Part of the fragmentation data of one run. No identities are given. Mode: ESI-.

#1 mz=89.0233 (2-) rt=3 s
89.023=100 71.013=3 87.007=2 86.366=1 96.228=1

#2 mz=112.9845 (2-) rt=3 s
68.995=100 112.985=10

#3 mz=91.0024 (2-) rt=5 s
74.990=100 93.000=61 59.013=56 93.583=8 89.234=7 59.966=7 54.120=6 96.214=6 81.478=6 77.933=5 85.205=5 89.223=5 64.408=5 89.280=5 78.016=5 81.523=5 85.266=5 78.036=5 58.930=5 101.117=5 77.744=4 94.088=4

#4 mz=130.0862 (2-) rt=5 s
130.087=100 92.891=1 133.369=1 86.359=1 84.656=1 121.776=1 96.222=1 84.724=1

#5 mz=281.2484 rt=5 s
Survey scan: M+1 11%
281.249=100

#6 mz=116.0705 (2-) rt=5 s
116.071=100 86.370=2 107.883=2 133.050=2 85.146=2 77.948=1 70.701=1 85.152=1 85.306=1 108.314=1 58.939=1 81.569=1 89.284=1 113.546=1 74.609=1 71.914=1 93.450=1 93.408=1 78.029=1 89.220=1 61.175=1 77.907=1

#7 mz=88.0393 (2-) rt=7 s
88.039=100 77.949=2 80.449=2 58.941=2 84.398=2 80.737=1 96.900=1 70.701=1 101.684=1

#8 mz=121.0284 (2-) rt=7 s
121.029=100 71.013=2 64.418=2 107.882=1 93.033=1 84.870=1 133.029=1 84.952=1 108.021=1 88.864=1 77.944=1 77.948=1 133.884=1 81.680=1 58.939=1 93.240=1 104.475=1 77.360=1 59.187=1 105.725=1 77.702=1

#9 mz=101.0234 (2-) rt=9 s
56.995=100 73.028=66 101.023=58 60.992=53 59.012=13 71.654=13 74.813=13 71.602=13 85.303=13 84.384=12 85.252=12 77.940=12 89.228=12 85.335=11 78.044=11 74.722=11 63.513=11 71.658=11 89.379=10 78.061=10 52.542=10 78.101=10 78.021=9 54.121=9 78.055=8

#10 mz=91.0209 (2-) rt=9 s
74.990=100 93.000=71 91.021=21 59.013=16 59.966=11 75.961=4

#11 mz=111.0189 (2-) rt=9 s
111.019=100 96.226=3 84.417=3 73.965=3 77.795=2 92.761=2 121.782=2 58.936=2 77.239=2 84.535=2 83.012=2 119.188=2 80.805=2 88.571=2 84.490=2 84.497=2 77.112=2 86.364=2 88.406=2 80.751=2 77.212=2 74.026=2

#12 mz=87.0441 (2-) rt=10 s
87.044=100 77.944=4 84.500=3 80.655=3 84.454=2 84.358=2 77.269=2 92.737=2 80.882=2 77.217=2 80.739=2 80.753=2 77.196=2 77.470=2 69.872=2 70.839=2 102.456=2 80.649=2

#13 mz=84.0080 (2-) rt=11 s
73.866=100 88.238=96 64.871=79 60.298=76 54.677=70 55.329=69

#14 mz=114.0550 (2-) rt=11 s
114.055=100 77.943=2 107.875=2 92.395=2 76.848=2 84.234=2 88.166=2 76.841=2 58.935=2 101.644=2 64.415=2 88.173=2 83.985=2 50.196=2 88.203=1

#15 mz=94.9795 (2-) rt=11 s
76.969=100 94.980=45

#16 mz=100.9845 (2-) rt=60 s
56.995=100 60.992=53 77.089=10 77.937=7 80.554=7 77.095=6 96.221=6 77.121=6 92.466=5 67.939=5 84.257=5 74.007=5 71.151=5 73.849=5 73.961=5 88.178=5 88.249=5 59.649=5 119.157=4

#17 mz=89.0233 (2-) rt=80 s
89.023=100 80.364=2 76.907=2 107.887=2 70.703=2 71.013=1 73.668=1 70.629=1 76.945=1 87.007=1 96.230=1 76.895=1 76.885=1 84.047=1 54.131=1 92.253=1 84.088=1 84.035=1 84.041=1 100.757=1 73.845=1 64.029=1 65.159=1

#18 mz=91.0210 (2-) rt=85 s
74.990=100 93.000=72 91.021=17 59.966=11 75.961=5

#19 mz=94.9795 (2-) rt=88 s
76.969=100 94.980=44

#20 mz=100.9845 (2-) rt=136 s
56.995=100 60.992=63 107.886=7 77.945=6 76.511=6 83.600=6 91.586=5 91.835=5 73.109=5 91.789=5 54.130=5 58.939=5 57.886=4

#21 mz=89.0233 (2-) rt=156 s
89.023=100 76.430=2 76.328=2 71.013=2 73.224=2 79.757=2 70.102=2 86.363=2 107.881=1 100.966=1 87.346=1 54.127=1 79.784=1 73.246=1 58.934=1 70.695=1 79.861=1 96.227=1 83.422=1 83.539=1 92.703=1 92.728=1

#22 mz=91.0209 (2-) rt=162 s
74.990=100 93.000=74 91.021=17 59.966=11 75.961=4

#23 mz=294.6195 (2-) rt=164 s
294.620=100 79.956=26 360.222=7 149.060=5 229.018=4 80.964=2 106.980=2 96.959=1 121.065=1 124.006=1

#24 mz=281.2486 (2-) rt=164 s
281.249=100 96.959=6 98.955=1 79.956=1

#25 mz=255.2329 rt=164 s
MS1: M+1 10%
255.233=100 205.089=1

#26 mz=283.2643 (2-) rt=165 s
283.265=100 183.012=3

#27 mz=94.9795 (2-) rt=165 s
76.969=100 94.980=39

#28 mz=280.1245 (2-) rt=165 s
280.122=100 96.959=56 79.956=10

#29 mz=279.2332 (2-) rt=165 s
279.233=100 96.959=28 79.956=11 80.964=1 106.980=1

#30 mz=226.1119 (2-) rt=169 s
226.112=100 96.959=27 355.265=4 79.956=2 311.133=1

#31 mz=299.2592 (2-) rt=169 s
299.260=100 185.006=8 119.049=2 96.959=1 184.015=1

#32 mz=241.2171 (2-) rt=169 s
241.218=100 79.956=3 154.861=1

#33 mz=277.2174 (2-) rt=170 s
277.218=100 79.956=3 121.029=2 74.023=2 134.036=1 96.959=1

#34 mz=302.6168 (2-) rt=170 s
302.617=100 79.956=26 376.218=6 149.060=6 229.018=3 96.959=2 124.007=2 106.980=2 80.964=2 121.065=1 300.329=1

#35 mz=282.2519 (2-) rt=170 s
282.253=100 96.959=2 300.383=1 86.364=1 98.954=1 91.236=1

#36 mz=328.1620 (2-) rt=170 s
328.163=100 96.959=31 75.008=11 481.300=8 85.028=6 581.316=3 113.023=3 79.956=2 319.158=2 95.013=1 71.013=1 57.034=1

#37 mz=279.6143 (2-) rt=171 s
279.615=100 96.959=38 79.956=15 80.964=2 106.980=2

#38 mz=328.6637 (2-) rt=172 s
328.664=100 96.959=35 75.008=11 482.304=7 85.028=5 582.320=3 113.023=2 79.956=2 481.299=2 319.659=1 59.013=1 57.033=1

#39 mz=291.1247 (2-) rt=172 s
253.135=100 285.125=91 291.125=46 241.135=13 494.269=6 213.104=6 122.060=6 479.244=5 254.140=5 238.112=5 239.119=4 538.258=4 237.104=4 59.013=3 223.088=3 269.129=3

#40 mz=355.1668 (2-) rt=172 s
355.167=100 267.152=82 535.311=79 113.023=58 96.959=45 85.029=18 175.025=14 59.013=13 71.013=12 99.008=8 95.013=7 75.008=6 95.951=6 87.007=4 79.956=4 536.314=4

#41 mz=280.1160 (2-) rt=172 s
280.118=100 96.959=41 79.956=12 80.964=1

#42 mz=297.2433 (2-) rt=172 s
183.012=100 297.242=39 119.049=18 79.956=9 96.959=7 197.027=6 185.118=5

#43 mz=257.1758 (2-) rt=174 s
83.049=100 81.034=23 257.176=18 127.039=6 145.050=4

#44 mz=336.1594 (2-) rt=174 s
336.160=100 96.959=25 75.008=6 497.294=6 85.028=3 113.023=3 79.956=2 300.325=2 112.015=1 479.283=1 71.013=1

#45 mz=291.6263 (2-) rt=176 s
253.135=100 291.625=81 254.138=80 285.125=71 286.129=71 241.133=14 242.137=12 495.270=10 213.102=8 539.266=6 239.115=5 480.247=5 238.108=4 122.060=4 269.631=4 77.941=4 107.879=3 240.123=3 96.222=3 224.091=3

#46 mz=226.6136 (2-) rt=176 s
226.614=100 96.959=29 356.268=5 98.955=2 79.956=2 312.137=1

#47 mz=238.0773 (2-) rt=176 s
238.078=100 96.959=59 379.196=6 79.956=3

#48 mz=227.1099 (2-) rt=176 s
96.959=100 98.955=59 357.275=13 355.265=12 98.963=11 79.956=9 313.144=6 81.952=4

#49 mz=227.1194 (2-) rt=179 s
227.117=100 96.959=18 98.955=9 357.275=2 355.264=2 79.956=2 98.963=2 313.150=1 81.952=1

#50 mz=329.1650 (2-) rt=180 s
329.164=100 96.959=20 98.955=10 75.008=10 483.302=6 85.028=5 583.319=2 320.159=2 113.023=2 98.963=1 79.956=1 482.302=1 71.013=1 72.992=1 95.012=1 57.033=1 59.013=1

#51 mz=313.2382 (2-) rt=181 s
313.239=100 96.959=7 185.006=6 183.139=4 201.113=4 295.229=4 129.091=2 119.049=2 300.375=2 98.955=2 79.956=1 154.787=1 277.218=1 184.015=1 132.705=1 171.102=1 99.080=1 182.872=1 121.790=1 76.936=1 84.097=1 77.944=1 219.361=1 84.067=1

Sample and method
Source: Homo sapiens
Acquired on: Thermo Q Exactive HF hybrid Orbitrap
Preparation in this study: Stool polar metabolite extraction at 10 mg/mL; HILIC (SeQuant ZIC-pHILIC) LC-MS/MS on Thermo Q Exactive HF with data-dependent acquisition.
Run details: material: feces; clinical group: not peanut allergic (tolerant); time: infancy; allergic infant: Tolerant infant; chromatography: HILIC; SeQuant ZIC-pHILIC (150 x 2.1 mm,5um)
Dataset: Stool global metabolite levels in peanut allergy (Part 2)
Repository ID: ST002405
